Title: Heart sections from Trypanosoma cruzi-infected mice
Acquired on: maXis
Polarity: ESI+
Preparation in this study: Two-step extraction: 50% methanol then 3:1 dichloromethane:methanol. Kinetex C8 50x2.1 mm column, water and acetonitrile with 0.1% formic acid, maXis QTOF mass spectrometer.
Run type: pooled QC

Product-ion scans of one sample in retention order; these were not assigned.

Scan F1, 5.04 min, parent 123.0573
m/e|abundance
80.0514|0.99
83.0630|0.26
105.0711|0.08
106.0642|0.04
123.0571|1.00

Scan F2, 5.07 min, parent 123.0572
m/e|abundance
78.0373|0.07
80.0524|0.72
83.0656|0.07
95.0655|0.04
96.0449|0.08
106.0638|0.06
107.0638|0.12
123.0568|1.00

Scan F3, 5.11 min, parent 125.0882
m/e|abundance
80.0505|0.06
81.0558|0.17
83.0624|1.00
84.0463|0.10
96.0473|0.13
123.0546|0.08
125.0861|0.21

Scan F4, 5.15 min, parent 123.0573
m/e|abundance
78.0287|0.06
79.0575|0.05
80.0523|0.57
83.0635|0.10
96.0450|0.14
123.0571|1.00

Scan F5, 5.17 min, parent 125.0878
m/e|abundance
78.0117|0.18
79.0375|0.12
81.0516|0.41
83.0634|0.47
84.0491|0.36
96.0483|0.12
98.0466|0.17
107.0624|0.48
125.0914|1.00

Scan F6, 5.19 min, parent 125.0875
m/e|abundance
80.0521|0.11
81.0530|0.12
83.0619|1.00
91.0512|0.06
100.9469|0.08
107.0599|0.13
116.9731|0.12
125.0842|0.35

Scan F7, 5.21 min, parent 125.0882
m/e|abundance
80.0508|0.11
81.0526|0.23
83.0624|1.00
107.0606|0.25
108.0166|0.13
116.9722|0.11
125.0906|0.26

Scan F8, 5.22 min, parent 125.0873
m/e|abundance
80.0463|0.17
81.0579|0.37
83.0628|0.95
85.0527|0.16
96.0451|0.17
108.0668|0.19
125.0887|1.00

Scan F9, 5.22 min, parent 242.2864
m/e|abundance
96.9420|0.08
113.0182|0.08
119.0834|0.06
127.0364|0.07
129.0496|0.21
129.9057|0.09
147.0244|0.10
168.0610|0.10
175.1094|0.08
199.0783|0.06
201.1341|0.07
210.8878|0.09
228.8963|0.08
242.2879|1.00

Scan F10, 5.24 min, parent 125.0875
m/e|abundance
78.0366|0.08
80.0552|0.11
83.0625|1.00
84.0626|0.06
84.0827|0.07
91.9909|0.05
96.0450|0.19
105.9564|0.11
107.0620|0.07
108.0817|0.07
125.0836|0.29

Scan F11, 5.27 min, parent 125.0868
m/e|abundance
81.0554|0.19
83.0644|1.00
84.0502|0.16
85.0475|0.17
95.0603|0.11
108.0829|0.12
123.0567|0.13
125.0838|0.65

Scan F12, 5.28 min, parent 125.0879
m/e|abundance
80.0493|0.30
81.0556|0.43
83.0626|0.92
84.0545|0.35
92.0395|0.46
108.0453|0.29
108.0658|0.28
108.0837|0.40
125.0876|1.00

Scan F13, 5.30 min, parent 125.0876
m/e|abundance
77.0418|0.23
79.0413|0.48
81.0537|0.43
83.0627|1.00
84.0472|0.23
100.9442|0.22
107.0613|0.53
108.0644|0.30

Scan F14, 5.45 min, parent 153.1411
m/e|abundance
82.0672|0.12
109.0804|0.10
153.1409|1.00

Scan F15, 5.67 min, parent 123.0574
m/e|abundance
78.0376|0.42
80.0520|0.86
81.0571|0.29
82.0711|0.27
83.0635|0.56
96.0437|0.21
107.0479|0.18
108.0722|0.21
123.0570|1.00

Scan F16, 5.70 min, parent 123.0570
m/e|abundance
80.0523|0.80
106.0725|0.06
107.0636|0.04
123.0570|1.00

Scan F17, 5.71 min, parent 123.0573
m/e|abundance
80.0513|0.94
96.0449|0.27
106.0631|0.09
107.0630|0.14
123.0590|1.00

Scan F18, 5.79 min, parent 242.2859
m/e|abundance
85.1034|0.08
105.0686|0.05
111.0414|0.09
129.0502|0.07
131.0318|0.06
145.0451|0.14
227.1136|0.07
242.2876|1.00

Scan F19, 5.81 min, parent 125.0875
m/e|abundance
80.0420|0.08
81.0471|0.13
82.0611|0.11
83.0624|1.00
84.0656|0.13
125.0859|0.37

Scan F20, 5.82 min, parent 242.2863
m/e|abundance
129.0513|0.21
133.0152|0.11
136.0987|0.12
159.0735|0.06
186.1206|0.09
203.0981|0.07
225.1246|0.11
225.1974|0.03
226.1799|0.05
242.2878|1.00

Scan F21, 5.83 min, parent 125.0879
m/e|abundance
81.0559|0.15
83.0634|1.00
84.0560|0.12
107.0642|0.16
109.0626|0.05

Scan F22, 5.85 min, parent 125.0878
m/e|abundance
79.0561|0.09
80.0538|0.13
81.0560|0.35
82.0748|0.11
83.0631|1.00
84.0560|0.21
84.0808|0.18
85.0781|0.10
107.0613|0.10
108.0590|0.15
125.0878|0.73

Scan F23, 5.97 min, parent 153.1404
m/e|abundance
84.0609|0.06
96.0831|0.13
107.0610|0.04
125.1098|0.09
153.1411|1.00

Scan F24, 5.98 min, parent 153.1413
m/e|abundance
82.0650|0.12
84.0532|0.06
95.0597|0.05
108.0833|0.08
110.0864|0.07
125.0778|0.11
125.1090|0.08
153.1413|1.00

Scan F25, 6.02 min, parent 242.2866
m/e|abundance
81.0474|0.09
81.0745|0.06
85.0294|0.05
113.0182|0.05
121.0911|0.06
123.0926|0.05
129.0515|0.13
133.1033|0.05
145.0414|0.06
223.1629|0.13
242.2872|1.00

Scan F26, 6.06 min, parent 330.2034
m/e|abundance
83.0629|0.29
91.0545|0.20
104.0479|0.14
124.0875|1.00
125.0018|0.10
148.0897|0.13
175.1337|0.15
194.1267|0.13
207.1215|0.12
215.0918|0.15
236.1235|0.14
243.9374|0.13
273.2500|0.15
313.2581|0.11

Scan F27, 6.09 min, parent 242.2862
m/e|abundance
85.1041|0.14
129.0424|0.21
130.0522|0.13
133.0261|0.13
139.0409|0.09
155.0486|0.08
159.0647|0.07
160.0866|0.12
165.0351|0.10
216.1251|0.10
242.2894|1.00

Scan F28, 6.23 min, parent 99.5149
m/e|abundance
74.9403|0.11
79.0014|0.10
88.0069|0.24
88.1205|0.04
92.9508|0.09
97.0125|1.00
97.0877|0.06

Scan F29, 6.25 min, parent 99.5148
m/e|abundance
74.9373|0.15
76.9334|0.05
79.0001|0.06
89.0026|0.06
92.9497|0.25
93.0044|0.06
97.0121|1.00
98.0114|0.14

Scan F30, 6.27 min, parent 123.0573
m/e|abundance
74.9420|0.15
79.0566|0.09
80.0514|0.58
89.0004|0.03
96.0494|0.08
105.9423|0.08
111.0327|0.08
115.9628|0.05
116.9724|0.14
119.9550|0.08
123.0569|1.00

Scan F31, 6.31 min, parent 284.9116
m/e|abundance
74.9386|0.61
92.9514|0.74
115.9667|0.73
116.9762|0.32
133.9791|0.54
135.9735|0.27
192.8732|0.22
210.8813|0.38
228.8976|1.00
233.9012|0.44
246.9105|0.29
248.8956|0.19
256.8900|0.29
262.9138|0.20

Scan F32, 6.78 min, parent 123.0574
m/e|abundance
80.0519|0.67
96.0450|0.14
97.0514|0.03
99.9504|0.10
108.9629|0.04
123.0576|1.00

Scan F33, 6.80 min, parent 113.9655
m/e|abundance
90.9497|1.00
100.9434|0.05
108.9596|0.36
113.9647|0.07

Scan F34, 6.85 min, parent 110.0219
m/e|abundance
78.9980|0.06
87.0060|0.95
88.9549|0.05
90.9514|0.07
93.0109|0.12
96.0112|1.00
97.0111|0.05
97.9322|0.06
99.9478|0.05
100.9480|0.04
105.0168|0.19
106.0196|0.09
107.0121|0.04

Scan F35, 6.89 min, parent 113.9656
m/e|abundance
90.9500|1.00
100.9459|0.13
108.9599|0.30

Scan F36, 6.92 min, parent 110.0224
m/e|abundance
77.9994|0.16
86.0083|0.10
86.9755|0.09
87.0067|1.00
90.9470|0.16
93.0100|0.09
96.0116|0.94
96.9652|0.05
97.0113|0.05
99.9498|0.17
105.0196|0.10

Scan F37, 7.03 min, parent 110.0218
m/e|abundance
86.0077|0.10
87.0061|1.00
88.0052|0.09
90.9504|0.14
95.0107|0.09
96.0105|1.00
97.0124|0.16
99.9484|0.24
